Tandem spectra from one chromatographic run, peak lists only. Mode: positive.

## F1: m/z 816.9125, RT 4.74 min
129.1008: 58%; 215.1385: 53%; 216.0959: 58%; 229.1550: 74%; 244.1651: 100%; 315.1641: 53%; 404.1588: 80%; 430.1950: 57%; 470.2545: 89%; 471.2672: 62%

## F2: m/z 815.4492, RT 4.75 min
173.1301: 52%; 201.1223: 43%; 207.1106: 42%; 215.1415: 89%; 228.1330: 45%; 244.1670: 100%; 287.1737: 56%; 470.2610: 73%; 698.4537: 76%; 699.4497: 51%

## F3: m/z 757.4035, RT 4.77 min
174.0564: 21%; 289.0829: 41%; 346.1068: 100%; 347.1076: 26%; 431.1907: 20%; 459.1887: 41%; 478.7737: 25%; 479.2863: 22%; 744.4739: 19%; 757.4083: 30%

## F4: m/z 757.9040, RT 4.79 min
120.0813: 16%; 129.1030: 22%; 146.0602: 16%; 173.0531: 21%; 174.0591: 34%; 175.1214: 17%; 289.0839: 34%; 346.1050: 100%; 459.1885: 34%; 757.8986: 20%

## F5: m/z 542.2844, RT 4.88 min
110.0710: 52%; 129.1002: 52%; 136.0752: 100%; 147.1126: 78%; 159.0858: 71%; 169.1341: 35%; 201.1237: 47%; 229.1178: 66%; 261.1340: 34%; 278.1537: 75%

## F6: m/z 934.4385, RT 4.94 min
129.1003: 100%; 130.0486: 41%; 147.0731: 37%; 186.0869: 38%; 215.1375: 36%; 276.1647: 53%; 384.1446: 34%; 537.6297: 41%; 707.1171: 50%; 756.8890: 41%

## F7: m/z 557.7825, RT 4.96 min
110.0709: 60%; 120.0796: 100%; 129.1010: 84%; 217.0820: 43%; 225.0983: 64%; 230.1133: 37%; 245.0737: 49%; 285.1337: 37%; 294.1745: 39%; 388.1624: 42%

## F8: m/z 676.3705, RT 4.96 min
136.0742: 47%; 169.1345: 27%; 187.1432: 28%; 215.1393: 32%; 233.1297: 49%; 344.1576: 29%; 362.1662: 34%; 371.2349: 28%; 459.2171: 29%; 676.3712: 100%

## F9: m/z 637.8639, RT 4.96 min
129.1007: 18%; 136.0742: 21%; 175.1176: 25%; 197.1292: 21%; 199.1443: 18%; 199.1796: 60%; 213.1577: 22%; 227.1747: 100%; 284.1357: 30%; 326.2410: 27%

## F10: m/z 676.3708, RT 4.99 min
120.0810: 70%; 126.0554: 53%; 129.1012: 58%; 197.1274: 63%; 201.1232: 50%; 233.1258: 71%; 344.1552: 76%; 354.2116: 66%; 565.9482: 54%; 676.3709: 100%

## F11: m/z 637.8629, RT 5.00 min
120.0810: 75%; 129.1021: 100%; 136.0742: 33%; 159.0935: 43%; 199.1800: 59%; 200.1414: 31%; 201.1261: 40%; 227.1748: 63%; 244.1694: 31%; 254.1508: 34%

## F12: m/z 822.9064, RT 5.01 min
110.0706: 31%; 129.1018: 28%; 245.0755: 59%; 279.1414: 24%; 418.1234: 52%; 435.2332: 24%; 564.2859: 29%; 663.3435: 46%; 776.4224: 31%; 822.9083: 100%

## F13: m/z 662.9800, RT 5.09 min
110.0697: 63%; 119.0807: 71%; 120.0805: 55%; 195.0757: 67%; 230.1124: 100%; 294.1816: 45%; 314.1338: 46%; 431.2425: 50%; 443.1774: 47%; 572.2197: 44%

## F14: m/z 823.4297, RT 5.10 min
181.0942: 49%; 214.1183: 79%; 280.1636: 100%; 298.1757: 68%; 394.2063: 94%; 412.2184: 42%; 493.2748: 80%; 511.2888: 40%; 610.3265: 59%; 611.3203: 43%

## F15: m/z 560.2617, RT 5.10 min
129.1053: 11%; 141.1006: 9%; 159.0902: 11%; 183.1521: 10%; 211.1445: 10%; 506.2318: 10%; 512.2493: 13%; 524.2401: 10%; 540.2184: 11%; 560.2615: 100%

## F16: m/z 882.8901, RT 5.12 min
158.0452: 26%; 273.0709: 38%; 388.0999: 90%; 473.1890: 35%; 501.1797: 100%; 502.1797: 25%; 572.2141: 92%; 643.2549: 72%; 644.2581: 44%; 756.3339: 25%

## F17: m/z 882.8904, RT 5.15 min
250.1201: 27%; 388.0985: 100%; 473.1918: 32%; 501.1819: 87%; 502.1872: 37%; 572.2165: 89%; 573.2226: 32%; 643.2534: 71%; 756.3472: 42%; 811.3063: 31%

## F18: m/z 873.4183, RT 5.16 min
136.0728: 22%; 231.0593: 16%; 388.1001: 75%; 473.1883: 20%; 501.1783: 68%; 572.2198: 100%; 573.2208: 30%; 643.2599: 60%; 702.9934: 31%; 703.3277: 30%

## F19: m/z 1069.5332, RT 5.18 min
500.2140: 84%; 501.2145: 30%; 518.2224: 62%; 536.2339: 40%; 538.2751: 68%; 979.4786: 58%; 980.4896: 46%; 997.4897: 100%; 998.4961: 52%; 1015.4946: 66%

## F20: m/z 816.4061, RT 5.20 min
120.0810: 62%; 129.1009: 45%; 136.0747: 93%; 175.1180: 64%; 216.0969: 100%; 387.2691: 64%; 434.1292: 73%; 500.3560: 41%; 685.4327: 54%; 813.4902: 56%

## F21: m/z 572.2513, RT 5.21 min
516.1954: 20%; 534.1978: 43%; 535.2008: 29%; 536.2341: 17%; 552.2202: 58%; 553.2303: 38%; 554.2424: 100%; 554.7372: 17%; 555.2486: 32%; 572.2485: 31%

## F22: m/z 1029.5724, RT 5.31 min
460.2498: 20%; 462.2640: 40%; 478.2615: 52%; 479.2604: 20%; 480.2751: 82%; 481.2787: 24%; 496.2701: 100%; 497.2747: 35%; 498.2819: 19%; 514.2819: 43%

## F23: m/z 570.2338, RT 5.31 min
110.0699: 16%; 129.1029: 17%; 516.1818: 40%; 522.2368: 17%; 534.1912: 57%; 552.2234: 100%; 553.2333: 67%; 554.2420: 90%; 555.2314: 21%; 570.2401: 35%

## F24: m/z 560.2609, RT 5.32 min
120.0788: 12%; 126.0529: 10%; 240.1323: 9%; 504.2175: 10%; 520.2319: 10%; 522.2264: 19%; 524.2369: 11%; 532.1895: 10%; 558.2447: 100%; 560.2624: 94%

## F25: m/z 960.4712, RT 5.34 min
120.0789: 73%; 129.1005: 84%; 377.2245: 28%; 478.2561: 29%; 831.4022: 52%; 831.6454: 71%; 831.8969: 98%; 832.1449: 100%; 832.3909: 42%; 832.6478: 50%

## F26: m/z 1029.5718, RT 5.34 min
335.2376: 24%; 460.2497: 37%; 462.2665: 36%; 478.2615: 61%; 479.2620: 22%; 480.2779: 53%; 496.2724: 100%; 497.2727: 54%; 514.2854: 53%; 515.2847: 24%

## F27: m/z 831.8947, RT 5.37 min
120.0791: 100%; 129.1029: 63%; 147.1123: 72%; 197.1258: 73%; 215.1364: 40%; 223.1051: 76%; 251.1044: 49%; 261.1235: 41%; 310.2131: 42%; 496.2733: 41%

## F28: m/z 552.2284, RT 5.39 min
120.0792: 8%; 159.0883: 5%; 516.2029: 7%; 518.2252: 7%; 524.2397: 6%; 534.2099: 9%; 535.2242: 12%; 536.2331: 16%; 537.2208: 5%; 552.2274: 100%

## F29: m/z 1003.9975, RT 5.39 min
199.1037: 67%; 214.1165: 79%; 280.1653: 92%; 394.2053: 68%; 442.2768: 52%; 493.2791: 78%; 658.3530: 52%; 896.9380: 100%; 973.4565: 49%; 1003.9940: 70%

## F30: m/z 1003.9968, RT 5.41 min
129.1024: 60%; 214.1190: 72%; 280.1650: 83%; 298.1730: 54%; 394.2056: 93%; 493.2798: 100%; 571.3203: 54%; 897.4406: 70%; 897.9429: 54%; 1003.9932: 64%

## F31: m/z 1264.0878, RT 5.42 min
138.0558: 17%; 175.1202: 19%; 215.1379: 16%; 332.1209: 16%; 599.2745: 16%; 1223.6222: 62%; 1224.1133: 100%; 1224.6157: 59%; 1225.1130: 44%; 1225.6089: 28%

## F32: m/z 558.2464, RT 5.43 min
102.0520: 17%; 110.0714: 16%; 157.1319: 16%; 167.0953: 13%; 265.1062: 13%; 339.2092: 13%; 522.2269: 17%; 555.2477: 17%; 556.2402: 16%; 558.2432: 100%

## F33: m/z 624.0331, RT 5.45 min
393.9698: 3%; 477.9872: 5%; 540.0048: 12%; 558.0148: 5%; 622.0289: 100%

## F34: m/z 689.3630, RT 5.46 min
120.0793: 65%; 129.1012: 67%; 136.0732: 45%; 159.0937: 45%; 159.1113: 100%; 187.1084: 59%; 201.1231: 46%; 217.1333: 61%; 632.3721: 87%; 633.3770: 50%

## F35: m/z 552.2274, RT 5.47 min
110.0704: 12%; 120.0767: 9%; 129.1004: 9%; 159.0870: 9%; 175.1185: 8%; 235.1102: 11%; 268.1227: 10%; 534.2209: 17%; 536.2242: 17%; 552.2284: 100%

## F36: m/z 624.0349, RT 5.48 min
477.9882: 5%; 540.0055: 12%; 558.0165: 4%; 622.0287: 100%

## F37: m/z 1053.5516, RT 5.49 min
104.0539: 35%; 129.1007: 100%; 141.0661: 34%; 215.1386: 89%; 243.1328: 46%; 244.1330: 42%; 260.1014: 35%; 314.1697: 44%; 511.2537: 54%; 529.2588: 48%

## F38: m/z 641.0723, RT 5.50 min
120.0799: 43%; 129.1008: 77%; 147.1126: 52%; 169.0938: 36%; 183.1493: 31%; 215.1003: 31%; 215.1372: 47%; 244.1627: 100%; 529.2560: 30%; 552.2248: 39%

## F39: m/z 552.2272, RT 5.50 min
110.0740: 12%; 120.0811: 14%; 129.0997: 13%; 159.0912: 12%; 173.0959: 11%; 203.0638: 18%; 260.1949: 12%; 534.2097: 27%; 536.2255: 17%; 552.2272: 100%

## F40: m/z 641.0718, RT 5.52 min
120.0791: 73%; 129.1017: 89%; 136.0760: 47%; 187.1097: 48%; 215.0987: 58%; 215.1359: 38%; 244.1644: 100%; 345.1430: 34%; 428.2531: 49%; 602.0164: 43%

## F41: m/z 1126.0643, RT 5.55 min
102.0556: 74%; 120.0795: 47%; 129.0999: 52%; 173.0928: 100%; 201.0873: 92%; 231.1201: 54%; 249.1273: 33%; 266.1650: 47%; 1124.0671: 38%; 1126.0704: 76%

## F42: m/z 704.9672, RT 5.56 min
104.0501: 35%; 120.0792: 27%; 129.1013: 100%; 136.0753: 60%; 175.1177: 32%; 186.1215: 25%; 187.1427: 33%; 260.1054: 44%; 300.1194: 35%; 453.8009: 27%

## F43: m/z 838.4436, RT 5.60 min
110.0695: 52%; 120.0795: 39%; 129.1001: 100%; 136.0765: 38%; 159.0909: 48%; 200.0997: 67%; 271.1745: 71%; 368.1924: 56%; 632.3732: 79%; 633.3854: 47%

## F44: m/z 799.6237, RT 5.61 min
120.0798: 100%; 129.1010: 69%; 136.0745: 79%; 243.1223: 28%; 249.1278: 39%; 285.1561: 31%; 517.6984: 34%; 559.2587: 28%; 688.3107: 31%; 731.4024: 29%

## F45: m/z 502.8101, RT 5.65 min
101.0710: 25%; 120.0823: 33%; 129.0975: 20%; 175.1181: 33%; 187.1433: 100%; 188.1436: 22%; 215.1389: 37%; 233.1660: 27%; 243.1371: 27%; 249.1247: 38%

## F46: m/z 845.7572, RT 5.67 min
120.0786: 60%; 129.1013: 100%; 136.0740: 64%; 159.0910: 40%; 185.0901: 58%; 197.1261: 53%; 201.1243: 46%; 242.1479: 51%; 243.1328: 46%; 260.1056: 40%

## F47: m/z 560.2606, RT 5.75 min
337.2530: 14%; 506.2287: 20%; 507.2338: 10%; 516.1790: 8%; 524.2416: 13%; 554.2437: 27%; 555.2540: 8%; 557.2562: 7%; 558.2420: 18%; 560.2603: 100%

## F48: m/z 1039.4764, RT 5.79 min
337.2510: 29%; 462.2664: 100%; 480.2737: 33%; 498.2798: 42%; 538.2823: 78%; 539.2827: 29%; 1012.1649: 52%; 1012.4954: 74%; 1012.8280: 45%; 1013.1758: 63%

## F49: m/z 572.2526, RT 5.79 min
516.1831: 47%; 517.1843: 24%; 518.1871: 10%; 534.1870: 18%; 535.1945: 13%; 536.2015: 9%; 552.2067: 13%; 554.2418: 100%; 555.2466: 32%; 572.2542: 24%

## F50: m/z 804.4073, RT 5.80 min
319.2404: 21%; 337.2513: 32%; 413.2550: 14%; 462.2628: 100%; 463.2722: 33%; 480.2772: 24%; 484.2595: 14%; 538.2783: 34%; 554.2453: 14%; 560.2612: 19%

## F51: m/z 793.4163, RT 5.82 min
337.2531: 32%; 462.2664: 100%; 463.2678: 30%; 480.2784: 13%; 500.2141: 26%; 501.2147: 15%; 538.2809: 24%; 539.2797: 13%; 554.2412: 20%; 560.2591: 13%

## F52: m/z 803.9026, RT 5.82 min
126.0218: 20%; 129.1013: 28%; 185.1305: 21%; 337.2522: 38%; 462.2651: 100%; 463.2706: 31%; 464.2609: 18%; 480.2746: 20%; 538.2805: 19%; 554.2431: 27%

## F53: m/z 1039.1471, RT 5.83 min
337.2521: 40%; 462.2665: 100%; 463.2696: 66%; 480.2749: 50%; 499.2978: 29%; 520.2722: 28%; 538.2811: 87%; 1012.4944: 41%; 1012.8382: 32%; 1013.1682: 40%

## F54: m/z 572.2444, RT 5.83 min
516.1863: 50%; 517.1855: 18%; 517.1963: 15%; 534.1986: 33%; 536.2327: 12%; 552.2005: 28%; 554.2444: 100%; 555.2502: 19%; 570.2136: 13%; 572.2516: 24%

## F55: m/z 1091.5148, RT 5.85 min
129.1004: 30%; 216.0967: 17%; 288.1010: 19%; 337.2542: 26%; 462.2639: 62%; 463.2683: 24%; 538.2767: 22%; 554.2545: 21%; 560.2646: 50%; 1091.5195: 100%

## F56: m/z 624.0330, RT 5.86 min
475.9926: 4%; 477.9891: 6%; 540.0052: 15%; 558.0173: 4%; 622.0282: 100%

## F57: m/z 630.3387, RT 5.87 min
110.0713: 83%; 147.1136: 60%; 185.1629: 100%; 201.1092: 75%; 213.1579: 54%; 218.1517: 56%; 235.1068: 46%; 342.1819: 50%; 415.1780: 45%; 529.2036: 52%

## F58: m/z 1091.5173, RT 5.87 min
146.0647: 23%; 337.2520: 37%; 462.2660: 76%; 463.2671: 39%; 480.2744: 24%; 554.2402: 24%; 560.2590: 40%; 561.2635: 26%; 825.0038: 22%; 1091.5121: 100%

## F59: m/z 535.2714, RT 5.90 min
148.0025: 100%; 337.2511: 50%; 395.2547: 42%; 413.2651: 43%; 462.2659: 67%; 463.2718: 19%; 484.2477: 68%; 500.2107: 35%; 502.2570: 61%; 520.2675: 27%

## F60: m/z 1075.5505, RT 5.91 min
337.2507: 28%; 338.2644: 14%; 462.2669: 56%; 480.2775: 16%; 538.2755: 50%; 554.2404: 40%; 560.2634: 100%; 561.2664: 24%; 562.2617: 16%; 1057.5721: 15%

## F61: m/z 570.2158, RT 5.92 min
364.1535: 13%; 500.2060: 15%; 516.1873: 100%; 517.1849: 46%; 534.1957: 30%; 551.2186: 14%; 552.2074: 32%; 554.2507: 51%; 555.2460: 21%; 570.2205: 22%

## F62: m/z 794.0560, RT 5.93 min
120.0806: 27%; 129.1007: 25%; 173.1270: 45%; 337.2484: 34%; 462.2664: 100%; 463.2657: 23%; 500.2173: 41%; 538.2794: 19%; 554.2456: 30%; 560.2568: 21%

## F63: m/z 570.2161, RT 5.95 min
363.1477: 25%; 514.1957: 24%; 516.1869: 100%; 517.1918: 43%; 518.1833: 25%; 534.1967: 37%; 552.2130: 23%; 553.2055: 31%; 554.2468: 67%; 570.2187: 44%

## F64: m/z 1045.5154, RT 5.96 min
129.0994: 48%; 212.1031: 36%; 244.0932: 56%; 246.1070: 34%; 337.2559: 31%; 357.1407: 50%; 462.2657: 100%; 470.2293: 34%; 554.2454: 53%; 560.2607: 44%

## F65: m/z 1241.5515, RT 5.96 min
129.1026: 59%; 136.0739: 48%; 171.1111: 71%; 204.0895: 46%; 231.1003: 43%; 491.1545: 86%; 538.2697: 47%; 554.2396: 68%; 561.2660: 63%; 1241.5629: 100%

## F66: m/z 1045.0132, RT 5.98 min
120.0799: 54%; 155.0789: 63%; 212.1003: 56%; 229.0832: 56%; 244.0918: 63%; 357.1409: 55%; 462.2653: 100%; 554.2441: 60%; 560.2618: 61%; 571.2764: 57%

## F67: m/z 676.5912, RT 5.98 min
120.0790: 30%; 129.1003: 22%; 136.0751: 25%; 159.1127: 63%; 187.1087: 100%; 213.1554: 33%; 217.0860: 21%; 219.1144: 20%; 231.1185: 28%; 290.1195: 22%

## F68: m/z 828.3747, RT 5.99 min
120.0824: 100%; 129.1024: 83%; 187.1444: 40%; 212.1009: 45%; 284.1224: 37%; 337.2530: 45%; 348.1189: 35%; 462.2657: 68%; 463.2581: 55%; 554.2390: 47%

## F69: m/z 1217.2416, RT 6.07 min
110.0698: 42%; 120.0805: 91%; 129.1003: 41%; 187.1087: 100%; 191.1178: 62%; 462.2706: 40%; 546.2739: 44%; 550.2899: 41%; 659.0952: 36%; 694.3652: 49%

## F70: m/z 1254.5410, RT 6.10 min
120.0806: 100%; 185.1238: 34%; 187.1061: 87%; 219.1163: 35%; 550.4896: 37%; 578.7034: 34%; 659.8204: 36%; 666.0932: 33%; 687.3474: 60%; 694.5951: 33%

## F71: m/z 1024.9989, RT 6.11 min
136.0768: 62%; 173.1319: 41%; 256.1290: 63%; 274.0982: 41%; 436.2152: 92%; 442.2785: 47%; 454.2235: 50%; 535.2874: 100%; 700.3645: 46%; 872.4061: 43%

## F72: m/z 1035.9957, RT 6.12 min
120.0806: 39%; 187.1039: 25%; 199.1823: 35%; 215.1387: 34%; 216.0968: 25%; 384.1814: 21%; 571.3156: 26%; 687.3417: 26%; 822.9697: 22%; 1035.9895: 100%

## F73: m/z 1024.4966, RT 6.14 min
120.0807: 34%; 181.0987: 37%; 280.1635: 52%; 295.1362: 42%; 436.2176: 100%; 437.2173: 38%; 442.2724: 45%; 535.2857: 92%; 553.2949: 48%; 973.4687: 32%

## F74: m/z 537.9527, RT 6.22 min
129.1030: 25%; 136.0738: 69%; 141.1013: 20%; 201.1224: 100%; 202.1250: 22%; 217.0783: 24%; 251.1015: 23%; 405.2117: 28%; 486.3069: 20%; 536.2285: 20%

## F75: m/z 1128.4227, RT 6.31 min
120.0798: 100%; 244.1617: 24%; 276.1334: 27%; 334.1399: 21%; 406.2306: 55%; 406.7338: 28%; 601.3240: 23%; 811.4521: 60%; 812.4581: 36%; 813.4577: 20%

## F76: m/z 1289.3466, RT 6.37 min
120.0804: 100%; 187.1080: 29%; 244.1651: 34%; 334.1398: 33%; 406.2288: 56%; 406.7282: 42%; 601.3193: 33%; 811.4566: 86%; 812.4591: 60%; 813.4629: 29%

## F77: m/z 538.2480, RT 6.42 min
120.0834: 13%; 233.1937: 12%; 417.2475: 13%; 465.2489: 15%; 466.2568: 14%; 502.2236: 13%; 520.2306: 29%; 521.2342: 13%; 536.2369: 34%; 538.2505: 100%

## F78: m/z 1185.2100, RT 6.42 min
120.0797: 91%; 129.1021: 56%; 165.1027: 38%; 186.0759: 31%; 187.1428: 33%; 464.2899: 39%; 544.2623: 34%; 633.3653: 100%; 633.8661: 41%; 688.9167: 43%

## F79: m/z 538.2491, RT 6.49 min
106.0676: 10%; 148.0072: 17%; 225.1027: 9%; 244.1065: 12%; 371.9670: 9%; 413.6533: 10%; 502.2276: 15%; 520.2429: 27%; 536.2430: 14%; 538.2513: 100%

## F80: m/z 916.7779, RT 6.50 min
120.0802: 78%; 129.1005: 68%; 136.0763: 40%; 159.0901: 100%; 220.1082: 29%; 225.1254: 32%; 243.1315: 32%; 258.1391: 38%; 464.2815: 30%; 544.2653: 31%

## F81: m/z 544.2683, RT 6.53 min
282.0623: 8%; 339.2643: 9%; 506.2247: 13%; 507.2591: 8%; 508.2527: 15%; 522.2089: 9%; 526.2626: 11%; 527.2526: 8%; 542.2541: 8%; 544.2661: 100%

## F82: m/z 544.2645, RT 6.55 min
242.0129: 11%; 435.8456: 9%; 506.2383: 11%; 508.2436: 13%; 509.2367: 12%; 520.2444: 9%; 526.2587: 13%; 527.2417: 11%; 542.2397: 9%; 544.2700: 100%

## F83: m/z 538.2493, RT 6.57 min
110.0772: 3%; 235.1223: 3%; 502.2300: 13%; 503.2309: 5%; 504.2241: 5%; 520.2397: 23%; 521.2430: 15%; 530.2578: 3%; 536.2390: 4%; 538.2496: 100%

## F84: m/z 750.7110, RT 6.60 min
115.0839: 35%; 120.0803: 100%; 129.1012: 82%; 143.1168: 60%; 171.1120: 76%; 219.1157: 38%; 243.1354: 36%; 245.0783: 47%; 419.2406: 52%; 647.3376: 37%

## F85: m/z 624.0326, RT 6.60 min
393.9686: 4%; 477.9869: 5%; 540.0056: 13%; 558.0140: 3%; 622.0289: 100%

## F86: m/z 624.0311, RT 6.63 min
393.9696: 3%; 475.9916: 4%; 477.9897: 4%; 540.0062: 12%; 558.0166: 5%; 622.0290: 100%

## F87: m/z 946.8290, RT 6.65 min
110.0703: 69%; 129.1024: 100%; 136.0754: 81%; 159.0886: 96%; 186.0817: 38%; 456.2571: 34%; 464.2751: 50%; 465.2823: 40%; 495.1802: 39%; 544.2629: 41%

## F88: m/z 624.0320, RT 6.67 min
393.9707: 4%; 455.9885: 3%; 475.9926: 4%; 477.9885: 4%; 540.0063: 13%; 558.0164: 4%; 622.0287: 100%; 624.0349: 4%

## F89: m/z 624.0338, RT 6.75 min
393.9707: 3%; 475.9940: 3%; 477.9877: 6%; 540.0043: 14%; 558.0151: 6%; 622.0281: 100%

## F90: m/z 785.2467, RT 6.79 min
104.0526: 29%; 110.0701: 45%; 120.0804: 72%; 129.1014: 100%; 136.0753: 61%; 159.0885: 32%; 197.1300: 46%; 201.1217: 38%; 215.1381: 34%; 239.1208: 29%

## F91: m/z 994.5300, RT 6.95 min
103.0563: 43%; 120.0804: 72%; 129.1001: 77%; 136.0742: 77%; 159.0917: 43%; 197.1295: 59%; 201.1255: 41%; 217.1350: 49%; 234.1254: 42%; 244.0919: 100%

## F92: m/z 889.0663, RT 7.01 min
110.0687: 32%; 120.0795: 68%; 129.1015: 100%; 136.0769: 62%; 141.1022: 32%; 159.0911: 42%; 173.1302: 38%; 235.1064: 40%; 244.0913: 40%; 360.1585: 27%

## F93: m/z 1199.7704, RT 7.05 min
120.0806: 30%; 216.0947: 23%; 219.0805: 22%; 229.0840: 21%; 244.0926: 100%; 246.1104: 34%; 357.1394: 57%; 357.1732: 32%; 410.1318: 24%; 470.2242: 31%

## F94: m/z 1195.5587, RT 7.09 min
120.0819: 45%; 129.1012: 40%; 168.0663: 29%; 187.1436: 32%; 201.1206: 30%; 229.0830: 33%; 244.0916: 100%; 246.1085: 54%; 357.1393: 60%; 357.1654: 40%

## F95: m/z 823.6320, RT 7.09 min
110.0707: 55%; 120.0789: 32%; 129.1007: 100%; 136.0741: 80%; 159.0888: 27%; 187.1015: 38%; 199.1062: 42%; 201.0874: 41%; 201.1235: 40%; 385.2141: 28%

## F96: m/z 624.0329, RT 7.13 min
393.9679: 4%; 413.9791: 3%; 455.9873: 3%; 475.9919: 4%; 477.9897: 6%; 540.0046: 14%; 558.0152: 6%; 622.0290: 100%; 624.0324: 3%

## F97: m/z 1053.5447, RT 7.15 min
120.0790: 76%; 129.1003: 47%; 159.0956: 37%; 229.0821: 48%; 244.0911: 100%; 244.1252: 38%; 246.1064: 38%; 357.1388: 44%; 357.1718: 50%; 470.2207: 49%

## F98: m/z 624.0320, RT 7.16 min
393.9719: 3%; 477.9880: 6%; 540.0046: 13%; 558.0168: 5%; 622.0293: 100%; 624.0291: 3%

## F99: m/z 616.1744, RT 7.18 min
110.0710: 6%; 136.0750: 6%; 187.0764: 7%; 443.2381: 8%; 484.9851: 8%; 499.1722: 6%; 555.1657: 7%; 557.1662: 67%; 558.1715: 29%; 616.1737: 100%

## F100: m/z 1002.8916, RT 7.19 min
120.0801: 36%; 129.1015: 50%; 132.0791: 33%; 136.0773: 29%; 140.0716: 28%; 159.0879: 55%; 215.1390: 29%; 217.1162: 100%; 304.1440: 33%; 401.2038: 30%

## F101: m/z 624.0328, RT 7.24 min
393.9696: 4%; 475.9948: 3%; 477.9880: 5%; 540.0061: 13%; 558.0174: 5%; 622.0285: 100%; 624.0314: 3%

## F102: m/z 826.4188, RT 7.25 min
110.0690: 65%; 120.0817: 42%; 129.1014: 90%; 136.0730: 100%; 226.1172: 39%; 243.1355: 44%; 244.0906: 47%; 302.1555: 43%; 524.2893: 40%; 720.7034: 41%

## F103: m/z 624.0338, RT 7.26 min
393.9711: 4%; 475.9906: 3%; 477.9893: 5%; 540.0065: 13%; 558.0156: 4%; 622.0283: 100%

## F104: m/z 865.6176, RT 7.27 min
110.0705: 54%; 120.0819: 47%; 129.1006: 100%; 136.0746: 84%; 159.0910: 61%; 242.1505: 49%; 243.1372: 30%; 511.2460: 30%; 517.2495: 32%; 568.2917: 32%

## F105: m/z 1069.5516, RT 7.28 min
120.0788: 22%; 136.0755: 34%; 145.0480: 27%; 159.0847: 22%; 217.1924: 40%; 226.1138: 22%; 365.3181: 27%; 405.3477: 39%; 423.3577: 100%; 424.3643: 42%

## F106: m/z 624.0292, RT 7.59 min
393.9699: 3%; 455.9856: 3%; 475.9933: 4%; 477.9883: 5%; 540.0053: 14%; 558.0159: 5%; 622.0287: 100%

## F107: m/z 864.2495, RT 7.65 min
110.0713: 29%; 120.0785: 88%; 129.1013: 100%; 136.0734: 47%; 155.0845: 34%; 187.1401: 26%; 243.1403: 27%; 300.1900: 27%; 371.1842: 31%; 563.2952: 33%

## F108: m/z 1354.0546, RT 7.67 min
204.0884: 30%; 211.1436: 28%; 324.2314: 26%; 332.1972: 35%; 429.2670: 100%; 430.2687: 55%; 603.3098: 22%; 932.4908: 25%; 1175.5790: 52%; 1340.2086: 23%

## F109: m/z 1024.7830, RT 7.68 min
120.0796: 59%; 138.0544: 100%; 168.0656: 45%; 186.0851: 63%; 204.0847: 51%; 219.1132: 84%; 290.0873: 57%; 301.1111: 41%; 332.1987: 50%; 366.1345: 62%

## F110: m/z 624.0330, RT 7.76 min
393.9702: 4%; 477.9879: 5%; 540.0051: 13%; 558.0132: 5%; 622.0287: 100%

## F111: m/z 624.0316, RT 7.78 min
393.9698: 4%; 475.9942: 4%; 477.9915: 4%; 540.0051: 14%; 558.0143: 4%; 622.0292: 100%

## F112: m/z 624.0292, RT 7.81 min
455.9882: 3%; 475.9953: 3%; 477.9883: 4%; 540.0050: 13%; 558.0139: 4%; 622.0283: 100%

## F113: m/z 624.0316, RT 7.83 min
477.9879: 5%; 540.0049: 11%; 558.0135: 4%; 622.0287: 100%; 624.0328: 4%

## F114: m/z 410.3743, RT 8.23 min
119.0865: 20%; 238.2147: 22%; 338.3396: 41%; 348.3253: 33%; 349.3268: 23%; 350.3347: 20%; 376.3211: 100%; 377.3274: 25%; 394.3420: 21%; 410.3712: 20%

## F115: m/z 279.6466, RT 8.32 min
104.1059: 44%; 112.9885: 39%; 118.9189: 45%; 124.9976: 48%; 136.9298: 59%; 162.9464: 61%; 166.0627: 73%; 180.9597: 32%; 184.0711: 100%; 240.0983: 43%

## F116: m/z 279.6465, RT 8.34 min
98.9835: 38%; 118.9196: 26%; 124.9984: 75%; 136.9293: 69%; 154.9435: 43%; 162.9459: 64%; 166.0632: 32%; 180.9562: 36%; 184.0733: 100%; 240.0971: 41%

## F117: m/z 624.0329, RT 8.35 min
393.9699: 3%; 455.9858: 3%; 477.9898: 5%; 540.0044: 11%; 558.0165: 4%; 622.0289: 100%

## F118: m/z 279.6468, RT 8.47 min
104.1063: 38%; 112.9901: 37%; 118.9207: 25%; 124.9994: 22%; 136.9308: 37%; 154.9409: 16%; 162.9458: 39%; 180.9572: 23%; 184.0726: 100%; 192.9561: 19%

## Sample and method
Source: Mus musculus
MS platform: maXis
Preparation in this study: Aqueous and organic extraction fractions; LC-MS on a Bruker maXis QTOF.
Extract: aqueous
Title: Mouse dataset
